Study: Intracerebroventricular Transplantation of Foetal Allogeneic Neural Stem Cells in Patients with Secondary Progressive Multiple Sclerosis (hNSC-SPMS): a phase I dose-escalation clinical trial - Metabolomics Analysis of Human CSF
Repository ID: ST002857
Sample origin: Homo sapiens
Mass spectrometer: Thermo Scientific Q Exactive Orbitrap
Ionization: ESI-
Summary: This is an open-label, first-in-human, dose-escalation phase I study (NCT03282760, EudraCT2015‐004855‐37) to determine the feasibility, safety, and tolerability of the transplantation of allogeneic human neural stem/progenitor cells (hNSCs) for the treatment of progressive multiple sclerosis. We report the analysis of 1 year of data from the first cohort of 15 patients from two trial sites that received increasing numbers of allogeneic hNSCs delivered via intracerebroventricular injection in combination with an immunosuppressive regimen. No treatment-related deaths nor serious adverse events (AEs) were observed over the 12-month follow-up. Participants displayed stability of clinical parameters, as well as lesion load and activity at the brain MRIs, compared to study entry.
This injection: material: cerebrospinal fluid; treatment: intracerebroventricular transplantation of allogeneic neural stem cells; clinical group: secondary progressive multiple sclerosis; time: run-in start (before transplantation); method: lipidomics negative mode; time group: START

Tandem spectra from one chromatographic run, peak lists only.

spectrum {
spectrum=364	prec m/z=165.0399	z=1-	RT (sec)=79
"ProductMz","rel. int."
"74.9893","5"
"91.0203","5"
"93.0000","7"
"149.0085","100"
"165.0399","16"
}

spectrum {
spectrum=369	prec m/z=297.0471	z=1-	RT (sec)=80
"ProductMz","rel. int."
"59.0274","6"
"91.9532","6"
"149.0087","79"
"264.9840","44"
"281.0164","23"
"297.0469","100"
}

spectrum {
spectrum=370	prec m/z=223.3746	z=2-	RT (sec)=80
"ProductMz","rel. int."
"74.9893","100"
"92.9999","46"
"149.0085","60"
"206.9963","41"
"241.0378","28"
}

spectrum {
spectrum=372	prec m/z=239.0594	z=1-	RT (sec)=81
"ProductMz","rel. int."
"91.0207","11"
"223.0280","100"
}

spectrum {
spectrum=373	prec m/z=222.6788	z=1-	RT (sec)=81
"ProductMz","rel. int."
"74.9893","100"
"93.0000","42"
"149.0087","57"
"206.9969","48"
}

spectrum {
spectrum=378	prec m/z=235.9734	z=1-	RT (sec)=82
"ProductMz","rel. int."
"59.0124","100"
"117.4552","4"
"155.8806","4"
"191.9831","5"
}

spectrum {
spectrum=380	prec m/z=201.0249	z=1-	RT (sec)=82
"ProductMz","rel. int."
"59.0124","100"
"157.0347","5"
"159.0139","5"
"201.0249","13"
}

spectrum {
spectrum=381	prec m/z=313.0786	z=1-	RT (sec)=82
"ProductMz","rel. int."
"74.9893","14"
"91.0207","100"
"92.9999","18"
"117.0556","6"
}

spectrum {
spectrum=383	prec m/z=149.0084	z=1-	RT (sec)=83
"ProductMz","rel. int."
"65.9970","6"
"93.0001","6"
"131.0601","6"
"139.1331","4"
"149.0084","100"
}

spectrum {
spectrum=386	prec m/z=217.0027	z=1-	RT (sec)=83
"ProductMz","rel. int."
"59.0124","100"
"174.9916","36"
"217.0029","14"
}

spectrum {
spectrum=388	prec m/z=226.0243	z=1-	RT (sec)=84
"ProductMz","rel. int."
"75.9886","2"
"76.9861","2"
"93.0000","3"
"93.9985","2"
"194.8872","2"
"209.9943","2"
"226.0257","100"
}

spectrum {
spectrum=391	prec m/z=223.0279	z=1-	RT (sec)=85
"ProductMz","rel. int."
"74.9894","5"
"93.0001","2"
"149.0088","3"
"206.9965","3"
"223.0281","100"
}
